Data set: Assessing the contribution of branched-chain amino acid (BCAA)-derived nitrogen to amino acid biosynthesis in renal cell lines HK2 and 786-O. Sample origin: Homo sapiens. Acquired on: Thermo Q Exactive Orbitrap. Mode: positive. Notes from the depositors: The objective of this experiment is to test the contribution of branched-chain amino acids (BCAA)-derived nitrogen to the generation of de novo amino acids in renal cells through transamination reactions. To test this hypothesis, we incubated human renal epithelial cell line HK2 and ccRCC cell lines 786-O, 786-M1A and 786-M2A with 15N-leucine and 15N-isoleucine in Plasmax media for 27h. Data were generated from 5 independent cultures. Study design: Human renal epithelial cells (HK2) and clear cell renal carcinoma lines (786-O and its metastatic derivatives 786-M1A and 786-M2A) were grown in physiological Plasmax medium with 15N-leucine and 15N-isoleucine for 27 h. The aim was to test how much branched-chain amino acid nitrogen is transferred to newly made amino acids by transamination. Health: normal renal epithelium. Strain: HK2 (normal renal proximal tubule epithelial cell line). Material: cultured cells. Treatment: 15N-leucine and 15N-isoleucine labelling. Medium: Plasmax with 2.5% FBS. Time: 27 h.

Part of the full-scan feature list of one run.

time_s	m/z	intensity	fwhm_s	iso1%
426	391.052	1.4e6	39	-
428	162.112	6.6e8	5	-
428	503.049	1.7e6	30	-
429	713.064	2.3e7	36	8
429	711.067	1.9e7	36	-
429	717.058	1.0e7	38	-
429	709.070	9.8e6	36	8
429	719.055	4.6e6	39	7
429	499.055	4.2e6	35	8
429	446.052	4.0e6	35	-
429	338.049	3.7e6	39	-
429	497.058	3.5e6	35	8
429	707.073	2.4e6	38	-
429	552.059	1.7e6	25	-
430	444.055	3.5e6	34	-
433	162.112	7.4e8	5	-
435	162.095	1.5e6	10	-
437	163.109	3.2e6	30	-
438	162.112	8.4e8	8	8
438	182.081	3.7e7	10	11
438	136.075	7.7e6	11	8
438	165.054	6.7e6	9	13
438	123.044	2.1e6	10	5
438	102.091	1.8e6	28	-
440	162.119	5.7e6	16	-
440	239.138	5.6e6	123	12
440	117.067	2.1e6	11	-
440	162.057	1.4e6	13	-
442	170.092	1.4e6	15	-
443	104.070	4.7e6	10	-
443	83.060	2.4e6	31	-
443	162.093	2.2e6	19	-
443	117.074	1.8e6	6	-
447	116.070	4.4e7	26	-
447	117.067	2.8e6	15	8
447	204.122	1.5e6	10	-
452	146.117	2.7e6	24	8
453	114.091	2.7e6	57	-
454	104.070	1.0e7	11	-
459	104.070	1.4e7	5	-
466	205.068	1.4e7	24	6
467	118.086	2.2e6	5	-
467	83.060	2.1e6	20	-
468	104.070	1.8e7	18	5
468	198.088	1.5e6	20	7
469	101.071	1.7e6	15	-
474	124.087	1.9e6	54	-
474	166.053	1.4e6	19	7
479	83.060	2.1e6	12	-
486	247.057	2.1e6	19	7
488	116.070	7.0e6	10	-
493	83.060	2.1e6	8	-
493	101.071	1.8e6	22	-
500	83.060	1.9e6	18	-
503	114.091	2.7e6	94	-
503	111.066	2.1e6	110	-
503	100.112	1.5e6	15	-
503	141.113	1.5e6	75	-
515	83.060	1.6e6	5	-
522	101.071	1.5e6	8	-
523	203.052	1.6e6	34	-
526	124.087	1.9e6	13	-
528	100.112	1.6e6	8	-
529	83.060	2.1e6	15	8
531	194.084	1.1e7	43	-
531	216.066	2.6e6	39	-
532	120.065	6.7e7	19	5
532	234.076	3.4e7	34	8
532	102.055	9.7e6	20	5
534	212.094	7.1e7	40	8
534	250.050	1.9e6	35	10
536	83.060	2.0e6	5	-
537	190.107	4.9e6	123	10
541	126.022	3.3e7	16	2
541	104.070	1.0e7	37	-
541	349.116	3.7e6	27	-
541	148.003	1.5e6	19	-
542	167.048	2.5e6	16	7
542	121.068	2.1e6	13	-
542	100.112	1.6e6	16	-
542	141.113	1.4e6	15	-
548	144.982	8.9e6	90	5
548	141.113	1.4e6	27	-
552	90.055	8.1e6	4	-
553	132.065	4.6e7	9	5
553	171.112	9.4e6	127	-
558	132.076	7.9e8	5	-
560	157.080	3.5e6	13	-
560	178.058	2.7e6	10	-
561	162.112	1.3e7	5	-
561	91.052	6.9e6	19	-
561	116.070	6.8e6	6	-
563	132.076	2.2e9	6	5
563	90.055	6.3e7	19	4
563	120.065	1.7e6	16	-
565	136.047	2.0e6	21	-
566	132.118	5.9e6	14	-
566	343.163	4.4e6	25	8
566	132.033	3.3e6	9	-
566	325.153	2.4e6	21	-
566	104.107	2.2e6	6	-
567	132.083	8.9e6	19	-
567	154.058	3.5e6	21	-
568	263.145	3.0e7	14	9
568	133.073	2.8e7	11	4
570	132.076	2.5e9	10	4
570	285.127	1.9e6	15	-
571	114.066	7.3e6	24	-
571	162.112	3.1e6	5	-
571	116.070	1.6e6	6	-
572	132.084	4.6e6	21	-
573	132.082	1.6e7	24	-
573	132.061	1.1e7	10	-
573	132.035	5.4e6	6	-
573	290.133	1.9e6	17	-
575	389.178	1.4e7	15	14
575	411.160	3.8e6	14	9
575	132.086	3.6e6	14	-
575	284.105	3.3e6	19	-
575	258.123	2.7e6	15	-
575	542.229	2.5e6	14	-
576	668.261	2.3e6	9	-
576	258.150	1.5e6	16	-
577	90.055	2.6e7	10	-
577	133.073	2.0e7	11	-
577	537.193	1.6e7	11	19
577	132.072	1.0e7	7	-
577	132.089	4.2e6	17	-
577	132.067	3.8e6	25	-
577	262.102	1.9e6	12	-
577	515.211	1.7e6	9	-
578	258.109	4.7e8	19	9
578	132.092	7.8e6	10	-
578	362.082	6.9e6	19	13
578	361.086	1.9e6	16	-
580	104.107	5.3e6	19	5
581	133.079	6.3e7	9	-
581	280.091	3.9e7	16	8
581	491.178	3.6e6	14	20
581	83.060	2.3e6	36	-
581	296.065	1.8e6	17	-
581	259.106	1.8e6	16	-
582	90.055	1.7e7	7	-
582	129.066	5.5e6	15	-
582	132.093	4.5e6	10	-
582	258.066	1.6e6	19	-
583	110.071	6.2e6	9	-
588	141.113	1.4e6	59	-
592	156.076	6.4e7	33	6
592	110.071	8.7e6	14	6
592	178.058	2.2e6	32	8
592	100.112	2.1e6	52	-
592	111.066	1.6e6	29	-
593	349.116	2.1e6	52	9
593	83.060	1.8e6	9	-
595	114.091	2.6e6	9	-
599	101.071	2.1e6	91	4
601	83.060	2.1e6	9	7
601	84.044	2.1e6	49	-
602	104.070	7.9e6	25	-
605	147.076	8.0e7	14	0
605	130.050	5.5e7	14	6
605	148.073	6.5e6	14	6
605	169.058	5.9e6	14	6
605	148.079	5.0e6	13	11
605	171.076	4.4e6	15	8
605	84.044	2.4e6	16	-
605	101.071	2.4e6	8	-
606	131.047	3.1e6	11	-
606	146.165	2.4e6	38	-
609	100.112	2.6e6	9	13
610	133.060	4.1e6	14	-
610	131.053	2.1e6	8	-
610	162.112	1.9e6	5	-
610	155.042	1.4e6	15	7
614	104.070	1.6e7	11	-
614	90.055	1.1e7	9	4
614	114.091	2.7e6	50	-
614	111.066	1.6e6	9	-
616	100.112	2.6e6	10	-
617	90.055	1.2e7	11	4
619	86.060	2.1e6	8	5
619	87.044	2.0e6	9	-
619	133.060	1.5e6	8	-
620	111.066	1.6e6	8	5
621	146.165	2.5e6	13	12
622	87.044	1.7e6	7	-
624	104.070	2.1e7	15	5
624	234.076	1.9e7	9	7
624	144.982	1.1e7	55	-
624	146.980	5.0e6	47	-
624	280.091	3.0e6	6	9
624	250.050	2.4e6	9	9
624	86.060	2.2e6	6	5
624	445.163	1.5e6	5	13
625	110.071	4.5e6	12	-
626	541.159	1.9e6	7	27
626	76.039	1.7e6	6	-
627	170.057	6.0e6	40	-
627	84.044	3.6e6	5	-
